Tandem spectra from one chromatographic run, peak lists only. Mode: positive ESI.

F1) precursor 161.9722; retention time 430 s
Product m/z:
114.9605 115.9643 119.9567 133.9734 161.9726
int:
0.25 1.00 0.40 0.18 0.53

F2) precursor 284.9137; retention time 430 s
Product m/z:
123.1132 192.8680 202.8705 215.8979 233.8877 234.9003 238.1730 238.8785 241.2650 243.8815 246.7864 246.8980 257.8815 259.9266 261.8952 262.8986 262.9904 263.8938 279.8853 279.9052 280.9041 283.1170 283.2587
int:
0.42 0.21 0.05 0.39 0.20 0.25 0.39 0.21 0.10 0.40 0.13 0.38 0.22 0.32 1.00 0.53 0.22 0.46 0.25 0.52 0.48 0.11 0.58

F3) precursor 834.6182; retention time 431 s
Product m/z:
98.1091 184.0726 185.0670 341.3024 652.5266 832.5610 832.6360
int:
0.04 1.00 0.08 0.04 0.05 0.04 0.05

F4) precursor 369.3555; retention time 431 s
Product m/z:
95.1024 113.1348 147.1181 157.0930 161.1343 201.0333 247.2454 283.8419 307.8976 326.8085 333.1064 336.7461 342.9254 367.1080 367.2672 367.3315 369.3591
int:
0.48 0.34 0.32 0.24 0.77 0.08 0.29 0.28 0.25 0.36 0.36 0.24 0.20 0.24 0.16 0.28 1.00

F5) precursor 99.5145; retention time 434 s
Product m/z:
88.0012 97.0092
int:
1.00 1.00

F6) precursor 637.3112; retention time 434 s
Product m/z:
240.0344 277.0148 295.1096 305.2416 319.1498 337.0190 338.0302 355.0474 376.7241 377.3060 393.0677 393.0956 395.0790 441.7925 447.6818 470.1345 521.1274 525.1882 526.1240 552.6328 581.2465 582.1880 582.2430 592.6293 613.0033 621.9845 635.3309 637.3129
int:
0.08 0.18 0.09 0.20 0.13 0.58 0.17 0.08 0.10 0.12 0.26 0.37 0.09 0.11 0.10 0.10 0.12 0.30 0.12 0.09 0.85 0.11 0.18 0.10 0.11 0.09 0.11 1.00

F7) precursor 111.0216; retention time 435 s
Product m/z:
88.0062 89.0068 91.0132 97.0157 100.0093 103.1114 108.0549 109.0212 109.1039 111.0198
int:
0.67 1.00 0.46 0.15 0.56 0.87 0.43 0.84 0.45 0.24

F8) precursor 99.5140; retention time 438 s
Product m/z:
79.0013 88.0074 97.0107 98.0134
int:
0.25 1.00 0.56 0.26

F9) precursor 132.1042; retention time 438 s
Product m/z:
86.1036 132.1046
int:
0.62 1.00

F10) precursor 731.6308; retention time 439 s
Product m/z:
184.0725 185.0745 605.5696
int:
1.00 0.05 0.04

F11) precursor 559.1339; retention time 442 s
Product m/z:
164.9195 223.0534 225.0634 231.7947 281.0494 290.8210 314.1496 357.0517 359.9309 371.0945 372.1084 373.0911 374.1119 375.0900 401.2861 412.3040 457.8296 492.7843 495.8220 500.1298 522.2151 559.1356
int:
0.15 0.16 0.16 0.09 0.13 0.10 0.07 0.10 0.11 0.10 0.16 0.10 0.09 0.10 0.14 0.18 0.16 0.10 0.09 0.08 0.09 1.00

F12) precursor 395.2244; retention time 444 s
Product m/z:
85.1065 125.0742 171.0505 173.0052 184.0743 186.0131 187.0259 195.0667 199.0134 203.0183 313.1734 331.1750 333.1700 335.2614 349.1885 350.1972 350.2921 351.1829 351.8444 354.1889 355.1942 363.1697 367.2000 367.2451 369.1925 372.2069 373.2066 374.1933
int:
0.15 0.14 0.19 0.35 0.18 0.14 0.23 0.14 0.18 0.23 0.32 0.55 0.17 0.14 0.74 0.20 0.15 0.22 0.14 0.33 0.14 0.14 0.73 0.14 0.25 1.00 0.33 0.29

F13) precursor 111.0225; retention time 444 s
Product m/z:
97.0098 99.5126 100.0088 100.5122 101.3409 108.5218 109.5184
int:
0.28 0.62 0.12 0.13 0.05 1.00 0.33

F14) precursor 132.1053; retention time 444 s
Product m/z:
86.0962 101.0062 111.0197 116.9741 124.9622 132.1029
int:
0.40 0.03 0.09 0.16 0.12 1.00

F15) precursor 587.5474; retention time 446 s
Product m/z:
119.9510 125.0327 132.9828 232.0807 264.8496 302.8459 303.8692 361.2624 417.2256 506.3610 506.7879 507.4002 515.7822 550.0515 550.7204 551.1931 575.1509
int:
0.14 0.75 0.88 0.46 0.54 0.50 0.55 0.63 0.43 0.86 0.47 0.79 1.00 0.68 0.40 0.68 0.85

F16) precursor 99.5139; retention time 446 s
Product m/z:
79.0097 83.9921 89.0047 97.0112 98.0094
int:
0.75 0.07 0.60 1.00 0.60

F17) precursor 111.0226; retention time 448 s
Product m/z:
89.0062 96.0452 97.0107 98.0098 98.9220 100.0142 100.1190 101.0172 106.0153 108.9307 108.9547 109.0190 111.0208
int:
0.23 0.33 0.72 0.29 0.15 1.00 0.10 0.32 0.36 0.09 0.06 0.60 0.34

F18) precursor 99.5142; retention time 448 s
Product m/z:
89.0051 97.0147 98.0083 99.5137
int:
0.24 0.23 0.15 1.00

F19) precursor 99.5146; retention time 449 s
Product m/z:
88.0065 89.0984 97.0106 98.0075
int:
1.00 0.14 0.60 0.77

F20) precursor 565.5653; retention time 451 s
Product m/z:
226.8857 253.0290 255.1164 281.2934 282.2768 283.2854 294.8982 299.3051 310.3072 311.3026 313.2253 327.3311 394.7175 397.2714 403.3122 428.3080 430.8136 463.0266 464.3479 466.3466 469.7251 504.3403 510.2262 535.7647 563.1259 563.2718 563.4571 565.5604
int:
0.09 0.21 0.17 0.18 0.66 0.11 0.13 0.18 0.50 0.19 0.04 0.21 0.06 0.11 0.09 0.21 0.09 0.08 0.11 0.04 0.09 0.06 0.10 0.15 0.10 0.11 0.22 1.00

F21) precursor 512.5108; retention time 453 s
Product m/z:
140.9769 207.9341 210.2100 220.0594 229.0062 229.2471 230.2425 243.9972 256.2677 265.0985 283.2770 311.3007 340.9842 379.1847 431.0904 438.1628 447.9872 452.2511 478.3284 489.6954 493.3789 509.4917 510.3004 512.5161
int:
0.06 0.06 0.20 0.20 0.25 0.27 0.40 0.22 0.32 0.29 0.58 0.16 0.21 0.22 0.10 0.18 0.15 0.25 0.25 0.17 0.11 0.09 0.17 1.00

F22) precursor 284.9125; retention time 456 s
Product m/z:
88.0745 123.0768 150.1270 163.9494 197.0834 206.0566 207.2161 208.9781 210.8160 215.8819 225.8834 233.8984 237.0802 243.8625 244.8873 244.9803 245.8672 249.1906 256.9367 261.8886 261.9173 262.8826 263.8442 263.9045 264.8376 279.9062 279.9660 281.8888
int:
0.50 0.41 0.45 0.29 0.68 0.63 0.41 0.31 0.32 0.27 0.39 0.69 0.21 0.43 0.45 0.27 0.25 0.24 0.31 1.00 0.47 0.47 0.34 0.36 0.18 0.83 0.41 0.31

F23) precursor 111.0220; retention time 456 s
Product m/z:
83.9975 88.0031 97.0138 98.0056 99.9489 100.0124 100.0358 100.0833 105.9793 106.0804 109.0298
int:
0.73 0.26 0.84 0.17 0.47 0.76 0.14 0.23 1.00 0.38 0.81

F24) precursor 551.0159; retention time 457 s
Product m/z:
181.0518 210.0845 228.8952 235.1518 251.1158 256.9411 263.1368 265.0998 270.0355 293.9648 294.1855 312.8185 334.7979 338.3249 363.1772 371.1061 371.8162 403.0262 409.9522 475.8328 503.4420 528.0277 528.1130 528.4888 535.5457 537.0214 538.5017 538.9991
int:
0.88 0.71 0.60 0.73 0.52 0.73 0.88 0.84 0.86 0.74 0.59 1.00 0.60 0.72 0.60 0.72 1.00 0.55 0.75 0.81 0.91 0.64 0.54 0.82 0.97 0.74 0.52 0.51

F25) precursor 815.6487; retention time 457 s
Product m/z:
184.0735 185.0775 811.6072 812.6160 813.6215 815.6373
int:
1.00 0.14 0.05 0.31 0.18 0.12

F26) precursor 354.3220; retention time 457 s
Product m/z:
99.0646 111.0442 113.0763 117.0744 131.0911 134.9688 147.0867 161.1009 180.0004 191.1111 215.8848 233.8988 269.9937 281.0855 313.3044 315.3215 319.1600 331.3070 332.3096 333.3158 349.3079 349.8271 354.3224
int:
0.18 0.13 0.17 0.18 0.27 0.17 0.12 0.28 0.20 0.15 0.13 0.17 0.10 0.10 0.12 0.12 0.17 0.99 0.16 0.17 0.24 0.14 1.00

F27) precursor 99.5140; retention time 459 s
Product m/z:
79.0002 83.9989 93.9983 97.9989
int:
1.00 0.55 0.13 0.75

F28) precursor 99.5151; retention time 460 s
Product m/z:
79.9972 88.0051 97.0125
int:
0.61 0.85 1.00

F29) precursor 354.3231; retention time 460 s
Product m/z:
97.0467 113.0793 117.0641 117.9620 122.0800 173.1449 189.1261 200.1176 203.0345 239.2338 313.2874 314.2935 331.3031 331.8260 332.3017 349.3140 352.3590 354.3190
int:
0.12 0.15 0.12 0.09 0.06 0.13 0.14 0.08 0.13 0.13 0.24 0.16 1.00 0.08 0.50 0.22 0.10 0.44

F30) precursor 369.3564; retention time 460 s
Product m/z:
147.1173 149.0618 149.1578 161.1275 165.1483 175.1494 182.0559 201.1589 203.1799 213.0753 215.1821 219.2109 243.2044 246.2305 273.2704 275.2722 285.1046 329.1696 345.1368 347.1001 351.2686 353.2576 355.0649 358.3124 367.1794 367.3268 367.3602
int:
1.00 0.34 0.24 0.22 0.16 0.22 0.28 0.17 0.14 0.19 0.18 0.19 0.09 0.24 0.17 0.15 0.23 0.19 0.05 0.10 0.16 0.11 0.26 0.28 0.24 0.16 0.17

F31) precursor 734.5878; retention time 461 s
Product m/z:
184.0738 185.0785 186.0739 731.6111 732.6082
int:
1.00 0.05 0.06 0.21 0.15

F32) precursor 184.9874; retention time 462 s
Product m/z:
114.9612 115.9711 117.9770 118.9742 143.9636 145.9533 161.9719 179.9751 181.2042
int:
0.66 0.49 0.27 0.28 1.00 0.45 0.91 0.43 0.07

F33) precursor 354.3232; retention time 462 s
Product m/z:
97.0527 97.1053 113.0876 125.0910 129.0870 131.0890 135.0823 167.1209 252.2804 261.2161 290.0616 291.1621 293.1838 294.1325 296.2906 313.2914 314.3019 318.1372 329.1676 331.3052 331.3860 332.3062 333.3022 336.2099 349.3162 350.3163 352.1816 354.3236
int:
0.12 0.13 0.13 0.25 0.09 0.26 0.13 0.14 0.13 0.08 0.09 0.10 0.16 0.12 0.06 0.15 0.13 0.11 0.12 0.32 0.09 0.58 0.33 0.12 0.13 0.20 0.14 1.00

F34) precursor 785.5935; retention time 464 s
Product m/z:
184.0737
int:
1.00

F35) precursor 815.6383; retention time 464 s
Product m/z:
184.0739 185.0760 811.5906 812.6226 813.6143 813.6860 815.6404
int:
1.00 0.06 0.08 0.23 0.13 0.06 0.04

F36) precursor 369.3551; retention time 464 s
Product m/z:
107.0858 109.0949 111.1140 112.9625 121.0978 131.0734 147.1286 148.8352 159.1076 161.1422 165.1668 175.1469 177.1597 184.0773 189.1651 208.2084 215.1880 217.1985 247.2406 257.2196 264.0571 271.2386 299.2644 301.2997 321.8917 327.1987 355.0671 367.2816
int:
0.11 0.64 0.66 0.33 0.61 0.48 0.63 0.22 0.64 0.41 0.73 1.00 0.42 0.42 0.67 0.43 0.44 0.51 0.66 0.34 0.96 0.67 0.46 0.79 0.79 0.44 0.38 0.23

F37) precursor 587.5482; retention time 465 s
Product m/z:
129.1051 184.0762 189.1311 265.8561 271.1455 287.8480 299.1415 300.1485 453.1671 463.7103 489.7834 504.3543 504.6766 506.3539 506.9046 507.3815 549.4797 579.5782 587.5536
int:
0.05 0.06 0.07 0.04 0.08 0.05 0.10 0.03 0.02 0.03 0.05 0.05 0.06 0.05 0.04 0.04 0.04 0.03 1.00

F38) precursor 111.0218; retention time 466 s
Product m/z:
88.0076 89.0038 97.0106 97.9572 98.0081 98.9627 100.0140 101.0126 103.0042 106.0190 108.8545 109.0166
int:
0.42 0.85 0.13 0.25 1.00 0.32 0.73 0.95 0.36 0.41 0.10 0.66

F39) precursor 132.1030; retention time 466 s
Product m/z:
86.0916 91.0014 98.9614 100.0092 101.0085 110.0120 112.0161 113.0543 114.9495 115.9578 118.9721 124.9678 126.9539
int:
0.79 0.92 0.61 1.00 0.97 0.64 0.75 0.55 0.45 0.79 0.36 0.67 0.26

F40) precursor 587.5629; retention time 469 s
Product m/z:
140.0635 185.0775 188.9982 204.9547 223.1126 246.1066 261.9382 288.1294 299.1352 300.1347 321.8066 323.8435 443.3495 476.2527 478.3226 504.3052 506.3474 513.8707 520.4300 520.7219 524.1193 542.4998 585.2628
int:
0.38 0.69 0.27 0.46 0.42 0.33 0.43 0.27 0.40 1.00 0.62 0.47 0.46 0.31 0.45 0.81 0.78 0.38 0.41 0.44 0.17 0.35 0.33

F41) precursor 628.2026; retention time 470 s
Product m/z:
161.0960 195.1394 207.0327 223.0643 224.0628 225.0466 266.9968 281.0554 285.0077 285.9946 286.0131 287.0149 299.0641 315.0922 342.9803 355.0747 356.0786 357.0719 359.0329 371.0572 371.1027 372.1048 373.1024 394.7025 429.0827 445.1200 447.1352 566.5846
int:
0.11 0.10 0.13 0.48 0.15 0.15 0.18 0.15 0.40 0.12 0.10 0.10 0.25 0.13 0.10 0.78 0.15 0.11 0.25 0.13 1.00 0.52 0.19 0.10 0.12 0.26 0.12 0.12

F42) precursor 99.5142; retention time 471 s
Product m/z:
79.0617 88.0061 90.5082 99.5133
int:
0.04 0.22 0.28 1.00

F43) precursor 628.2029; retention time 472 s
Product m/z:
147.0634 207.0195 223.0744 225.0141 281.0421 285.0110 287.0073 298.0909 343.2615 355.0116 355.0750 356.0724 357.0794 359.0384 370.3460 371.1009 372.1056 372.9104 373.1104 390.2289 429.0631 430.0719 433.2059 434.1965 445.1230 454.9418 530.7003 538.7243
int:
0.22 0.17 0.41 0.28 0.38 0.40 0.21 0.23 0.23 0.21 0.89 0.37 0.22 0.35 0.15 1.00 0.62 0.22 0.17 0.22 0.18 0.23 0.19 0.19 0.48 0.28 0.26 0.23

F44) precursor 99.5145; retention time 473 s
Product m/z:
97.0097 97.8818 98.0094
int:
1.00 0.20 0.25

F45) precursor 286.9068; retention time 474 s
Product m/z:
204.8722 214.9383 233.9145 234.2882 235.9085 245.8831 251.9097 262.9913 263.8964 265.8845 281.8983 282.9051 285.1234 285.1914 285.2792
int:
0.42 0.34 0.43 0.09 0.23 0.45 0.38 0.30 0.43 1.00 0.25 0.27 0.05 0.35 0.65

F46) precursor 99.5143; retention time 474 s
Product m/z:
88.0066 89.0014 97.0142
int:
0.89 0.87 1.00

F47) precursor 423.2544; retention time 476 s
Product m/z:
158.9936 170.9876 187.0103 187.0375 189.0076 191.0063 201.0522 209.0658 231.0501 237.1222 239.1409 285.1393 299.1282 300.3200 338.1792 339.1930 341.2077 359.2061 362.2175 377.2249 378.2228 379.2112 396.2320 397.2401 400.2414 402.1912 407.2079 421.2451
int:
0.30 0.21 0.16 0.26 0.36 0.18 0.15 0.19 0.21 0.20 0.17 0.28 0.30 0.17 0.29 0.28 0.23 0.36 0.25 1.00 0.20 0.20 0.23 0.42 0.30 0.19 0.17 0.17

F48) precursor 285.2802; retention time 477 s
Product m/z:
95.0878 173.1553 198.8611 203.8574 210.8777 215.8988 238.8857 243.8775 244.9907 251.9041 256.8837 262.8920 265.8896 280.9096 285.2803
int:
0.18 0.12 0.08 0.10 0.05 0.23 0.13 0.35 0.19 0.07 0.11 0.31 0.16 0.05 1.00

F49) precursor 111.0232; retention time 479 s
Product m/z:
88.0079 97.9527 100.0304 101.8604 108.8665 109.0154
int:
0.98 0.64 0.09 0.35 0.19 1.00

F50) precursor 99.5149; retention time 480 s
Product m/z:
88.0099 88.5066 97.0234 99.5129
int:
0.32 0.28 0.12 1.00

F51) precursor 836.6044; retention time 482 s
Product m/z:
184.0753 185.0782 834.6067 836.6110
int:
1.00 0.08 0.16 0.17

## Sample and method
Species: Homo sapiens
Instrument: maXis
Preparation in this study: Extraction followed a lab SOP for saliva extraction; LC-MS/MS on a maXis instrument.
Study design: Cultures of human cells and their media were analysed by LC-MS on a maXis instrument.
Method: maXis
Material: cell culture
Title: Human cell cultures
Accession: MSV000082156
